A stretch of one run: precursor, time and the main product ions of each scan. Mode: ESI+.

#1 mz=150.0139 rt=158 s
[91.0579 76]
[105.0313 39]
[105.0697 105]
[121.0675 95]
[126.9272 95]
[127.1598 95]
[128.9583 36]
[132.0012 227]
[137.0335 115]
[140.9466 69]
[144.9813 76]
[146.0310 72]
[150.0128 999]

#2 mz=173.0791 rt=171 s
[84.9606 106]
[99.0806 94]
[118.9819 82]
[125.9821 74]
[126.9977 90]
[128.9853 110]
[131.9310 114]
[132.0009 63]
[150.0135 999]
[150.1006 67]
[155.0287 82]
[167.9504 71]

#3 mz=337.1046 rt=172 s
[87.0448 123]
[101.0605 131]
[116.0705 103]
[122.0918 178]
[130.0645 119]
[131.0888 135]
[132.1006 123]
[143.1216 99]
[166.0984 151]
[167.0704 127]
[250.1061 103]
[255.0592 254]
[282.1233 166]
[284.9951 107]
[303.0590 123]
[311.0072 119]
[319.1573 206]
[337.0999 999]

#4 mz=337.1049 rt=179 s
[131.0016 69]
[136.0744 118]
[153.0516 69]
[178.0790 72]
[182.0805 138]
[220.1483 107]
[225.8388 77]
[227.1808 66]
[254.1073 118]
[254.8071 96]
[263.0090 127]
[268.9777 94]
[283.0656 80]
[289.0892 66]
[314.6600 85]
[319.2204 94]
[335.1605 91]
[337.1078 999]

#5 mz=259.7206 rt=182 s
[91.0532 366]
[114.0925 394]
[142.0191 830]
[143.0891 478]
[145.0988 633]
[149.0782 450]
[159.1177 999]
[187.1468 492]
[189.1270 422]
[213.8763 380]
[232.1657 422]
[247.0862 408]
[250.7167 999]
[250.9179 619]
[251.2154 422]
[251.7891 394]
[253.2330 394]
[259.7181 492]

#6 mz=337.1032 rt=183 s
[99.0815 93]
[123.0472 172]
[138.0384 79]
[167.0873 79]
[169.0878 103]
[174.0612 79]
[186.9840 83]
[221.0448 90]
[224.2554 96]
[229.1084 79]
[260.0207 86]
[266.0877 79]
[279.0500 93]
[287.2364 93]
[287.7410 110]
[312.1000 155]
[335.2706 114]
[337.1043 999]

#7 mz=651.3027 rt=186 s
[177.0197 187]
[337.1180 248]
[338.1344 282]
[339.1364 252]
[367.0067 213]
[461.1928 174]
[478.1880 209]
[479.2001 200]
[510.2273 239]
[540.1926 209]
[552.2346 178]
[570.2378 878]
[588.2551 912]
[619.2769 191]
[620.2672 282]
[648.3931 217]
[649.2387 191]
[651.3091 999]

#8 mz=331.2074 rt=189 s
[84.0882 83]
[86.0942 80]
[133.0629 103]
[170.0616 86]
[170.0758 89]
[181.1088 78]
[215.1816 83]
[246.0201 78]
[256.0123 78]
[267.1163 78]
[272.8969 80]
[273.2275 80]
[277.0669 83]
[311.1049 117]
[319.0982 100]
[329.1932 180]
[329.6873 97]
[331.2086 999]

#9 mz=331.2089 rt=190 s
[84.0825 164]
[127.0772 88]
[133.0697 93]
[149.0596 123]
[157.0977 82]
[179.0703 88]
[184.9874 82]
[201.0726 99]
[203.0047 85]
[217.1941 85]
[219.0717 85]
[263.0523 96]
[271.1576 129]
[279.1487 93]
[292.1080 108]
[315.1467 96]
[329.1925 187]
[331.2064 999]

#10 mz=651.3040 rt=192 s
[279.1180 115]
[297.1225 92]
[298.1274 86]
[309.1261 164]
[337.1221 435]
[338.1255 270]
[339.1352 257]
[340.1367 126]
[345.1537 86]
[369.1413 158]
[371.1591 101]
[478.2032 207]
[479.1952 183]
[510.2243 187]
[619.2745 394]
[620.2752 92]
[649.2922 117]
[651.3038 999]

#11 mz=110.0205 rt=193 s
[87.0051 999]
[90.9527 457]
[99.0128 626]
[106.0163 660]

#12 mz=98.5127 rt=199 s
[87.0035 812]
[87.5082 749]
[89.5100 562]
[94.9899 562]
[96.0085 999]

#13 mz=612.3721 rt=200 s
[86.0979 277]
[157.1334 333]
[158.1374 92]
[185.1298 288]
[199.1088 145]
[242.1529 252]
[284.1951 117]
[327.2361 269]
[355.2372 96]
[431.2724 113]
[454.3017 115]
[491.7966 120]
[519.2057 117]
[556.2566 111]
[567.3751 92]
[609.3252 126]
[610.3136 117]
[612.3677 999]

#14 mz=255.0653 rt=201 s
[136.9015 80]
[137.0197 42]
[139.0041 76]
[139.0740 68]
[164.9880 72]
[171.0103 84]
[171.0692 129]
[171.0863 106]
[182.0651 129]
[199.0753 99]
[213.0490 61]
[227.0690 160]
[229.9327 163]
[237.0307 68]
[248.9875 80]
[249.0115 49]
[255.0633 999]

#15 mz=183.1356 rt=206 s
[88.9915 61]
[108.9606 63]
[113.9604 38]
[131.9541 40]
[131.9760 101]
[139.9970 26]
[141.9577 174]
[148.9970 53]
[155.9740 40]
[157.1463 65]
[159.9386 38]
[159.9710 303]
[177.0103 40]
[177.9758 245]
[183.1340 999]

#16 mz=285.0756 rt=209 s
[135.1145 85]
[145.0300 64]
[156.0752 106]
[182.9459 76]
[184.0737 106]
[185.0941 73]
[196.0522 140]
[210.9447 106]
[229.0864 67]
[243.0719 73]
[263.0004 70]
[264.0658 70]
[269.1045 88]
[269.2043 70]
[270.0556 170]
[270.3251 70]
[276.1837 106]
[285.0760 999]

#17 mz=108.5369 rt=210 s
[87.0033 356]
[97.5153 132]
[98.5114 999]

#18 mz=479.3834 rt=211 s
[117.0713 60]
[161.1331 64]
[173.1324 97]
[180.0910 64]
[185.0251 77]
[214.9597 64]
[218.0394 87]
[258.1194 72]
[398.0782 83]
[405.2191 70]
[438.2737 81]
[440.2592 87]
[443.3681 165]
[444.3411 83]
[444.3786 91]
[461.3741 159]
[462.3535 95]
[479.3801 999]

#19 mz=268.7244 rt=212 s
[125.9556 269]
[185.1508 199]
[194.0817 160]
[201.1566 179]
[209.0397 199]
[217.1097 250]
[221.1826 160]
[233.1643 173]
[233.1985 525]
[234.0068 250]
[234.1985 173]
[234.9571 160]
[235.9049 173]
[242.1495 192]
[242.2103 999]
[244.0902 179]
[250.7147 468]
[251.2263 179]

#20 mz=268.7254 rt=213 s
[132.1090 227]
[157.1206 204]
[166.1252 197]
[173.1506 280]
[176.1223 204]
[176.1704 340]
[180.1563 212]
[184.9917 265]
[185.1529 288]
[187.1446 235]
[192.1561 272]
[201.0101 212]
[207.1215 197]
[227.2008 227]
[230.0944 212]
[233.1986 477]
[240.0999 227]
[242.2077 999]

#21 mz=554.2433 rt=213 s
[159.1202 66]
[163.0687 50]
[204.9738 77]
[213.1603 53]
[215.1373 95]
[287.1548 56]
[304.1642 54]
[308.2075 53]
[405.2207 60]
[497.1209 54]
[500.2092 120]
[516.2951 63]
[518.2292 193]
[536.2395 266]
[537.2330 118]
[551.3705 76]
[551.4026 59]
[554.2449 999]

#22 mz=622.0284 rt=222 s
[148.0081 65]
[201.0962 59]
[244.1260 80]
[258.1397 59]
[290.9229 66]
[308.9363 72]
[339.1353 77]
[382.2003 61]
[413.7392 87]
[413.9947 68]
[429.6998 63]
[432.2319 63]
[466.2324 86]
[475.9919 122]
[539.4935 61]
[540.0064 190]
[620.5161 65]
[622.0296 999]

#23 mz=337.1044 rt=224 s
[124.0759 188]
[149.0148 146]
[195.1124 117]
[203.1251 125]
[223.1075 188]
[252.9729 142]
[259.9066 196]
[261.1916 134]
[295.0955 138]
[312.1667 130]
[314.1538 134]
[317.9240 142]
[324.1312 134]
[325.1458 238]
[326.1493 217]
[329.7650 150]
[330.7343 130]
[337.1020 999]

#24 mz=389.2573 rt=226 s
[84.0401 500]
[130.0646 465]
[169.0789 534]
[176.0261 603]
[229.0909 638]
[230.1469 586]
[247.1470 482]
[255.1770 534]
[258.0215 517]
[294.2220 534]
[298.0476 517]
[305.1729 603]
[371.2560 620]
[374.1767 465]
[380.8335 638]
[384.0881 586]
[387.1008 569]
[387.2279 999]

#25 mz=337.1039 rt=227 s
[92.9860 89]
[118.0690 122]
[145.1020 219]
[187.8750 106]
[207.1046 93]
[225.0557 122]
[236.1306 93]
[263.0062 130]
[290.0900 114]
[321.2024 118]
[322.1160 122]
[326.1558 366]
[326.6586 102]
[327.6984 102]
[331.1352 122]
[335.1985 130]
[335.2323 195]
[337.1014 999]

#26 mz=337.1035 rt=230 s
[99.9887 83]
[101.0033 83]
[134.0953 79]
[161.0631 79]
[172.1053 129]
[177.1219 79]
[206.0759 93]
[223.0966 86]
[240.0341 79]
[241.0585 119]
[248.0902 89]
[249.1530 83]
[280.1271 116]
[295.1373 99]
[299.1938 119]
[303.9541 119]
[335.1719 152]
[337.1080 999]

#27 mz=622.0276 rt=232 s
[235.0934 53]
[248.9821 56]
[260.1344 52]
[269.9377 111]
[311.2007 55]
[311.9472 55]
[333.9567 62]
[468.2495 68]
[475.9893 55]
[477.9902 56]
[537.1915 66]
[540.0043 65]
[553.6831 56]
[595.7301 62]
[600.2232 91]
[606.2804 95]
[620.3615 71]
[622.0286 999]

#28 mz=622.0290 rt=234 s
[167.0261 107]
[215.1438 96]
[253.1496 99]
[262.9507 107]
[265.0380 94]
[289.9457 105]
[334.9237 99]
[352.9555 118]
[393.9722 261]
[394.4001 102]
[475.9861 149]
[477.9974 173]
[484.2497 113]
[540.0086 102]
[540.9730 105]
[585.5920 99]
[619.2035 105]
[622.0269 999]

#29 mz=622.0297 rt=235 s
[148.0038 87]
[163.1521 78]
[182.9730 80]
[207.1356 64]
[224.1219 87]
[311.9541 83]
[351.9604 83]
[372.2649 62]
[445.0954 64]
[478.9670 68]
[510.2249 68]
[540.0035 103]
[558.5787 74]
[563.2510 66]
[611.8040 80]
[614.8273 64]
[618.7169 74]
[622.0287 999]

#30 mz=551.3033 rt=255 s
[124.0370 474]
[148.1228 450]
[149.0887 512]
[161.0978 437]
[187.1466 750]
[189.1635 574]
[203.1783 700]
[245.1609 400]
[287.1253 437]
[313.1486 700]
[355.1174 700]
[453.3382 999]
[455.3026 562]
[471.3453 774]
[487.2885 524]
[511.3024 487]
[520.7520 550]
[523.3006 550]

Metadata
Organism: Mus musculus
Mass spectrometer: maXis
Preparation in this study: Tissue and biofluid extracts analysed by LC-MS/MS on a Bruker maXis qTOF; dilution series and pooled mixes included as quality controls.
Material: cecum
Title: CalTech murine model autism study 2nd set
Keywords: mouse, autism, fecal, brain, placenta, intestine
